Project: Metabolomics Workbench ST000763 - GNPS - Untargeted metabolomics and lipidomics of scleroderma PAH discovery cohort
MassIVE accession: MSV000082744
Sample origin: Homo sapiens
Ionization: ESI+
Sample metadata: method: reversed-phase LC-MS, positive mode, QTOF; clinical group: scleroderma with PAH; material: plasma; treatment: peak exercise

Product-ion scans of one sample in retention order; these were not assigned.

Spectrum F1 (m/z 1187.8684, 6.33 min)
|Peak m/z|Relative|
|-----|-----|
|184.073|87|
|623.502|30|
|747.490|66|
|748.503|33|
|784.583|897|
|785.587|435|
|786.586|26|
|806.565|999|
|807.567|545|
|808.580|167|
|1187.858|486|

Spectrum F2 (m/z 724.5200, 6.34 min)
|Peak m/z|Relative|
|-----|-----|
|219.174|12|
|335.257|55|
|337.274|210|
|339.290|11|
|388.261|101|
|390.271|15|
|390.289|9|
|460.280|27|
|575.500|25|
|583.506|407|
|706.532|9|
|724.526|999|

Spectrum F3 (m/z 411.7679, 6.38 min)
|Peak m/z|Relative|
|-----|-----|
|86.100|21|
|124.998|33|
|162.947|20|
|163.019|33|
|295.195|67|
|319.196|163|
|345.209|999|
|411.771|369|

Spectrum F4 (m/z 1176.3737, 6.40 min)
|Peak m/z|Relative|
|-----|-----|
|184.074|89|
|758.565|31|
|766.571|184|
|767.576|174|
|768.582|48|
|772.583|36|
|784.583|999|
|785.585|218|
|786.586|45|
|789.571|23|
|808.580|41|
|809.585|26|
|810.593|28|
|1176.390|32|

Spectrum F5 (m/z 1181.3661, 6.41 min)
|Peak m/z|Relative|
|-----|-----|
|184.074|197|
|766.552|153|
|766.584|239|
|767.567|169|
|784.578|999|
|785.586|621|
|786.579|134|
|788.558|426|
|789.559|149|
|793.603|111|
|794.570|156|
|806.566|387|
|807.570|115|
|808.581|357|
|809.585|297|
|810.600|464|
|811.609|152|
|830.562|194|

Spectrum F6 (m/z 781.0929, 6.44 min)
|Peak m/z|Relative|
|-----|-----|
|184.072|754|
|185.076|47|
|598.491|48|
|694.505|46|
|722.460|53|
|731.606|109|
|734.567|999|
|735.570|207|
|742.574|71|
|753.585|140|
|755.594|48|
|756.546|64|
|764.533|71|
|766.577|89|
|767.583|45|
|772.581|504|
|773.583|156|
|781.088|54|

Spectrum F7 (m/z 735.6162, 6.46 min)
|Peak m/z|Relative|
|-----|-----|
|86.098|22|
|125.000|53|
|184.073|999|
|185.076|420|
|497.343|27|
|733.226|76|

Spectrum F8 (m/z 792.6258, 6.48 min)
|Peak m/z|Relative|
|-----|-----|
|125.000|32|
|184.073|999|
|526.328|45|
|552.341|32|
|607.554|66|
|651.532|141|
|734.567|625|
|790.053|42|

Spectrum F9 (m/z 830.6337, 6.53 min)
|Peak m/z|Relative|
|-----|-----|
|184.073|171|
|602.523|28|
|647.500|84|
|743.572|149|
|771.481|121|
|772.580|999|
|813.560|42|

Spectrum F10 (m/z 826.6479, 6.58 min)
|Peak m/z|Relative|
|-----|-----|
|184.073|183|
|185.078|18|
|583.507|13|
|627.531|21|
|641.552|18|
|685.563|15|
|725.526|17|
|725.551|22|
|766.589|96|
|768.588|450|
|826.640|999|

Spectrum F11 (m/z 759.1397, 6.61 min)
|Peak m/z|Relative|
|-----|-----|
|125.000|29|
|184.073|999|
|185.075|187|
|186.077|41|

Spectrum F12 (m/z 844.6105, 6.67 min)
|Peak m/z|Relative|
|-----|-----|
|184.073|137|
|757.602|22|
|786.599|999|
|834.596|47|
|835.599|98|
|836.608|90|
|837.612|44|

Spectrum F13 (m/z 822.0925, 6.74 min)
|Peak m/z|Relative|
|-----|-----|
|184.072|397|
|185.077|28|
|649.515|110|
|650.520|90|
|773.509|123|
|774.514|127|
|810.594|999|
|811.599|748|
|812.600|30|
|813.606|20|
|822.087|186|

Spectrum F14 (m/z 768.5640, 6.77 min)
|Peak m/z|Relative|
|-----|-----|
|184.073|333|
|579.531|65|
|585.513|22|
|627.531|999|

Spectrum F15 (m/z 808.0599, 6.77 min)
|Peak m/z|Relative|
|-----|-----|
|146.981|23|
|184.073|430|
|185.076|59|
|603.529|60|
|625.511|292|
|749.504|335|
|786.594|621|
|787.601|999|
|788.601|497|
|789.597|23|

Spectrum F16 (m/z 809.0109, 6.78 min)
|Peak m/z|Relative|
|-----|-----|
|124.999|26|
|146.980|83|
|184.072|999|
|185.079|35|
|465.232|36|
|603.530|195|
|604.509|24|
|604.541|69|
|625.516|685|
|626.518|330|
|649.518|46|
|749.505|719|
|750.508|447|
|786.600|396|
|787.598|356|
|788.608|352|
|789.607|252|
|790.630|30|

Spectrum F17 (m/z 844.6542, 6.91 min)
|Peak m/z|Relative|
|-----|-----|
|184.072|133|
|786.597|999|
|788.603|55|

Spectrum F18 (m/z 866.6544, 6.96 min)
|Peak m/z|Relative|
|-----|-----|
|184.071|107|
|681.583|10|
|763.446|11|
|763.466|11|
|806.503|43|
|807.534|8|
|808.573|14|
|808.616|23|
|810.600|338|
|812.617|60|
|834.601|29|
|866.659|999|

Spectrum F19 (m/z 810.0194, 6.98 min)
|Peak m/z|Relative|
|-----|-----|
|125.002|24|
|184.073|999|
|625.530|27|
|626.515|69|
|750.499|45|
|750.517|46|
|776.506|30|
|784.580|75|
|785.589|94|
|786.575|24|
|786.607|48|
|790.573|20|
|806.585|48|
|808.030|21|

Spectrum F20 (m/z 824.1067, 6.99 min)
|Peak m/z|Relative|
|-----|-----|
|184.073|561|
|185.075|46|
|651.527|105|
|652.528|84|
|775.521|105|
|776.527|88|
|812.613|999|
|813.616|927|
|814.614|46|
|824.103|384|

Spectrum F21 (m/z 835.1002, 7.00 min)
|Peak m/z|Relative|
|-----|-----|
|146.981|69|
|184.073|105|
|629.546|81|
|630.551|103|
|651.531|539|
|652.534|774|
|762.604|21|
|775.521|440|
|776.527|999|
|812.618|105|
|813.625|22|
|835.097|240|

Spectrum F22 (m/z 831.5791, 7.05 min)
|Peak m/z|Relative|
|-----|-----|
|184.073|236|
|185.077|25|
|467.358|27|
|603.536|20|
|648.564|26|
|690.581|32|
|744.571|39|
|762.615|53|
|772.512|36|
|772.564|50|
|772.600|64|
|772.624|33|
|773.623|999|
|775.609|38|
|784.574|38|
|813.674|24|

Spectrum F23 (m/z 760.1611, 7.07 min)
|Peak m/z|Relative|
|-----|-----|
|124.999|29|
|184.073|999|
|185.076|135|
|742.630|43|

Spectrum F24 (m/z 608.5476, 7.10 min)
|Peak m/z|Relative|
|-----|-----|
|263.236|38|
|311.258|737|
|337.274|667|
|339.288|20|
|573.487|999|
|591.499|288|

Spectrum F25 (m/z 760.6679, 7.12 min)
|Peak m/z|Relative|
|-----|-----|
|124.999|30|
|184.072|999|
|185.076|277|
|742.628|90|
|758.207|38|

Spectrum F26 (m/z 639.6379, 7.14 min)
|Peak m/z|Relative|
|-----|-----|
|88.113|355|
|264.270|32|
|510.194|17|
|516.514|14|
|534.525|144|
|534.562|7|
|552.532|65|
|622.315|38|
|639.637|999|

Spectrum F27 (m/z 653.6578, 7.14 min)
|Peak m/z|Relative|
|-----|-----|
|100.117|35|
|101.110|68|
|102.128|482|
|264.265|217|
|265.272|57|
|266.277|57|
|282.279|29|
|516.516|23|
|518.521|24|
|534.523|485|
|535.525|197|
|536.522|179|
|552.538|211|
|553.539|54|
|554.537|106|
|554.560|62|
|618.591|35|
|653.650|999|

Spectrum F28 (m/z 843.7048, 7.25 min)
|Peak m/z|Relative|
|-----|-----|
|184.072|170|
|614.549|41|
|615.559|71|
|646.614|27|
|742.548|29|
|755.577|38|
|756.569|91|
|783.470|30|
|783.597|21|
|783.635|49|
|784.528|86|
|785.651|999|
|836.617|39|
|837.616|42|

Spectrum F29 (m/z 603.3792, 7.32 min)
|Peak m/z|Relative|
|-----|-----|
|59.061|23|
|88.077|28|
|88.113|999|
|89.114|191|
|279.114|49|

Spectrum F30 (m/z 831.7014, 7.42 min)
|Peak m/z|Relative|
|-----|-----|
|184.073|652|
|185.076|42|
|771.598|72|
|772.616|23|
|773.647|999|
|813.683|37|

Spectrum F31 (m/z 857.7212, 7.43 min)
|Peak m/z|Relative|
|-----|-----|
|184.073|185|
|737.560|20|
|770.593|20|
|772.611|51|
|792.540|21|
|795.648|45|
|796.636|27|
|797.458|38|
|797.600|32|
|797.636|197|
|798.515|34|
|799.663|999|
|822.641|25|

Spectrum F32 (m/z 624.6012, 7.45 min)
|Peak m/z|Relative|
|-----|-----|
|59.063|106|
|88.111|14|
|236.242|13|
|325.275|27|
|326.275|15|
|327.254|95|
|327.291|14|
|338.281|17|
|435.349|36|
|463.382|108|
|491.403|22|
|566.537|18|
|588.568|16|
|589.508|78|
|606.579|14|
|606.616|12|
|607.515|25|
|624.606|999|

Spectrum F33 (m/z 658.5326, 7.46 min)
|Peak m/z|Relative|
|-----|-----|
|283.009|53|
|311.039|133|
|311.236|150|
|313.276|422|
|337.283|54|
|339.079|47|
|339.290|78|
|385.268|54|
|551.297|67|
|593.351|76|
|593.384|86|
|623.421|110|
|623.484|84|
|623.508|236|
|623.536|155|
|641.445|59|
|641.509|306|
|658.532|999|

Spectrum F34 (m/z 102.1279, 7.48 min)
|Peak m/z|Relative|
|-----|-----|
|57.074|17|
|58.068|33|
|60.048|388|
|60.084|422|
|61.068|9|
|74.098|22|
|84.083|9|
|102.129|999|

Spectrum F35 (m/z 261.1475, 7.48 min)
|Peak m/z|Relative|
|-----|-----|
|54.993|44|
|55.991|44|
|71.951|50|
|81.072|80|
|98.977|999|
|99.977|369|
|113.059|126|
|140.002|589|
|141.002|245|
|158.995|149|
|159.006|186|
|159.034|708|
|160.001|318|
|160.035|355|
|178.102|79|
|201.023|188|
|201.065|42|
|244.132|369|

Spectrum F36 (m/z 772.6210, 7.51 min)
|Peak m/z|Relative|
|-----|-----|
|184.073|112|
|504.341|8|
|631.566|238|
|631.627|7|
|772.613|999|

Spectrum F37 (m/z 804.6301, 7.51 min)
|Peak m/z|Relative|
|-----|-----|
|184.074|28|
|185.076|5|
|385.285|5|
|413.267|141|
|414.268|144|
|621.491|12|
|663.568|6|
|745.473|21|
|745.596|10|
|748.522|8|
|786.585|5|
|787.667|5|
|799.657|7|
|804.634|999|

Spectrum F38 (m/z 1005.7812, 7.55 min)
|Peak m/z|Relative|
|-----|-----|
|413.267|257|
|615.497|999|
|1005.772|348|

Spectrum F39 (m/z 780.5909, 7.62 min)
|Peak m/z|Relative|
|-----|-----|
|184.072|11|
|307.302|8|
|339.294|5|
|361.270|8|
|389.303|244|
|392.294|115|
|448.304|9|
|512.313|19|
|597.490|26|
|639.572|82|
|721.471|20|
|721.505|7|
|745.609|5|
|745.648|8|
|762.595|16|
|780.583|999|

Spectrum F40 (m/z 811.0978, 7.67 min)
|Peak m/z|Relative|
|-----|-----|
|184.073|74|
|626.586|111|
|627.587|757|
|628.591|179|
|750.578|103|
|751.581|999|
|752.585|435|
|787.664|27|

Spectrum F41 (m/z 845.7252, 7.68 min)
|Peak m/z|Relative|
|-----|-----|
|184.073|152|
|787.669|999|
|845.714|358|

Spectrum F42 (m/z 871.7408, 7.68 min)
|Peak m/z|Relative|
|-----|-----|
|184.073|131|
|784.590|24|
|811.654|120|
|812.563|45|
|813.685|999|
|871.733|227|

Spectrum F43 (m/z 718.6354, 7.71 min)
|Peak m/z|Relative|
|-----|-----|
|83.088|11|
|100.113|215|
|184.072|10|
|319.193|11|
|320.201|5|
|321.207|8|
|322.215|5|
|327.297|8|
|376.231|7|
|577.550|6|
|603.544|8|
|611.260|7|
|658.459|9|
|658.490|18|
|700.554|5|
|701.532|6|
|718.632|999|

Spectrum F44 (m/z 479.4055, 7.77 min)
|Peak m/z|Relative|
|-----|-----|
|88.113|999|
|89.117|255|

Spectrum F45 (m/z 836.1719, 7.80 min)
|Peak m/z|Relative|
|-----|-----|
|652.599|685|
|653.598|559|
|776.591|873|
|777.596|999|
|833.983|27|
|836.168|206|

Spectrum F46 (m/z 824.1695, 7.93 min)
|Peak m/z|Relative|
|-----|-----|
|640.598|432|
|641.602|462|
|764.588|775|
|765.590|999|
|822.031|26|
|824.166|182|

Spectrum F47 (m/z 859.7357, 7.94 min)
|Peak m/z|Relative|
|-----|-----|
|184.073|379|
|219.174|31|
|413.260|51|
|413.285|53|
|617.532|94|
|618.529|38|
|758.577|98|
|786.614|28|
|799.468|36|
|799.635|71|
|801.684|999|
|823.678|51|
|824.617|29|
|824.668|36|
|829.675|29|
|841.755|73|
|842.582|88|
|842.609|49|

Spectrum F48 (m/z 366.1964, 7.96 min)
|Peak m/z|Relative|
|-----|-----|
|88.112|463|
|201.048|82|
|223.106|38|
|279.093|999|
|279.179|34|
|283.142|30|
|324.202|28|
|331.257|35|
|348.300|21|
|349.291|35|

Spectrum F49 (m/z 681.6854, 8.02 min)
|Peak m/z|Relative|
|-----|-----|
|59.063|228|
|60.082|70|
|88.114|111|
|495.282|31|
|496.270|151|
|551.317|23|
|551.332|42|
|552.331|209|
|576.581|122|
|594.589|47|
|607.390|35|
|608.396|178|
|608.418|67|
|643.521|106|
|643.552|55|
|664.457|999|
|681.685|443|

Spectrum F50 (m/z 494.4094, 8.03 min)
|Peak m/z|Relative|
|-----|-----|
|88.115|137|
|102.128|925|
|103.084|60|
|103.131|509|
|104.104|35|
|104.132|52|
|149.023|31|
|407.240|136|
|494.402|999|

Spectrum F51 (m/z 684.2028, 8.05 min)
|Peak m/z|Relative|
|-----|-----|
|73.049|6|
|147.064|14|
|207.032|24|
|221.084|41|
|266.998|19|
|281.052|30|
|295.106|8|
|324.984|7|
|341.018|147|
|355.068|96|
|400.982|15|
|429.088|251|
|489.053|13|
|563.074|6|
|684.202|999|

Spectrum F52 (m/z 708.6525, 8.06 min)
|Peak m/z|Relative|
|-----|-----|
|88.077|14|
|88.113|617|
|89.115|24|
|603.589|68|
|621.595|40|
|691.477|24|
|708.646|999|

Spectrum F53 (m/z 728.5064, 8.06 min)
|Peak m/z|Relative|
|-----|-----|
|627.566|21|
|643.528|999|
|663.411|26|
|666.508|61|
|710.580|30|
|728.504|760|

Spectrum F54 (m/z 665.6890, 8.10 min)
|Peak m/z|Relative|
|-----|-----|
|88.112|31|
|337.274|75|
|338.277|81|
|339.290|175|
|340.293|181|
|365.306|162|
|366.308|207|
|367.322|94|
|368.323|139|
|602.593|30|
|628.546|23|
|630.550|999|
|648.562|290|
|665.683|116|

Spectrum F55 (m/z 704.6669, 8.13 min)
|Peak m/z|Relative|
|-----|-----|
|59.063|103|
|59.073|18|
|88.119|9|
|184.069|70|
|313.263|22|
|335.225|6|
|369.336|12|
|370.363|18|
|628.611|31|
|704.665|999|

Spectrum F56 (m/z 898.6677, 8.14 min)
|Peak m/z|Relative|
|-----|-----|
|655.618|29|
|778.597|27|
|779.613|139|
|837.684|82|
|838.685|999|
|839.582|37|
|846.666|28|
|898.659|899|

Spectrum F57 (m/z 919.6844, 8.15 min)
|Peak m/z|Relative|
|-----|-----|
|654.617|56|
|778.610|136|
|837.681|806|
|838.683|21|
|860.592|23|
|919.680|999|

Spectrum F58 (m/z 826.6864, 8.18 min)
|Peak m/z|Relative|
|-----|-----|
|88.115|33|
|184.073|246|
|391.275|27|
|436.341|62|
|646.650|26|
|654.626|105|
|655.629|28|
|685.589|35|
|766.582|27|
|767.601|26|
|778.603|278|
|808.684|25|
|815.701|999|
|816.673|21|
|816.704|42|

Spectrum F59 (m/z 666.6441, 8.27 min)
|Peak m/z|Relative|
|-----|-----|
|59.062|24|
|262.249|16|
|282.274|17|
|287.264|17|
|300.298|28|
|318.298|18|
|337.287|22|
|369.346|110|
|369.363|26|
|381.295|16|
|408.377|16|
|448.388|19|
|630.573|20|
|630.612|62|
|631.545|144|
|631.576|81|
|648.619|379|
|666.636|999|

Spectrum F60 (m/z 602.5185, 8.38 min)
|Peak m/z|Relative|
|-----|-----|
|88.114|477|
|413.260|49|
|600.583|22|
|602.516|999|
